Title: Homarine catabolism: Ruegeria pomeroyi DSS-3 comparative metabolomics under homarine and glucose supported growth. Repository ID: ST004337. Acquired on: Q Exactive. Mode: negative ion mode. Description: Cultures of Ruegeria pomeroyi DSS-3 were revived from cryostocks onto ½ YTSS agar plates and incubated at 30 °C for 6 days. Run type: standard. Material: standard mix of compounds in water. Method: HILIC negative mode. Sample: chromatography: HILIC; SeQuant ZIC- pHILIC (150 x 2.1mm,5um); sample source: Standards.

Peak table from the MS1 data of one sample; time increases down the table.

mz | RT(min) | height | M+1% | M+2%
138.030 | 2.50 | 4.8e4 | - | -
115.014 | 2.50 | 4.7e4 | - | -
160.051 | 2.50 | 4.6e4 | - | -
257.239 | 2.50 | 4.3e4 | - | -
135.970 | 2.50 | 4.2e4 | - | -
164.082 | 2.50 | 3.9e4 | - | -
134.894 | 2.50 | 3.7e4 | - | -
296.977 | 2.52 | 1.6e5 | - | -
159.067 | 2.52 | 1.3e5 | - | -
124.010 | 2.52 | 1.0e5 | - | -
146.071 | 2.52 | 7.9e4 | - | -
163.004 | 2.52 | 7.7e4 | - | -
200.094 | 2.52 | 5.3e4 | - | -
416.211 | 2.52 | 4.8e4 | - | -
140.046 | 2.52 | 4.2e4 | - | -
130.040 | 2.54 | 1.7e5 | - | -
188.056 | 2.54 | 9.8e4 | - | -
487.157 | 2.54 | 6.6e4 | - | -
166.998 | 2.54 | 5.5e4 | - | -
81.952 | 2.54 | 5.0e4 | - | -
174.078 | 2.54 | 4.9e4 | - | -
119.024 | 2.54 | 4.3e4 | - | -
269.014 | 2.55 | 2.0e5 | - | -
226.929 | 2.55 | 5.2e4 | - | -
222.937 | 2.57 | 8.2e4 | - | -
164.046 | 2.57 | 5.3e4 | - | -
312.056 | 2.57 | 4.2e4 | - | -
74.993 | 2.57 | 3.7e4 | - | -
128.034 | 2.60 | 6.3e4 | - | -
241.217 | 2.60 | 3.9e4 | - | -
169.013 | 2.61 | 6.6e4 | - | -
309.006 | 2.61 | 4.6e4 | - | -
226.924 | 2.63 | 4.0e4 | - | -
156.029 | 2.66 | 4.7e4 | - | -
76.987 | 2.68 | 7.7e4 | - | -
119.060 | 2.68 | 6.1e4 | - | -
206.163 | 2.68 | 5.6e4 | - | -
116.024 | 2.68 | 5.4e4 | - | -
135.055 | 2.68 | 5.4e4 | - | -
164.046 | 2.68 | 4.5e4 | - | -
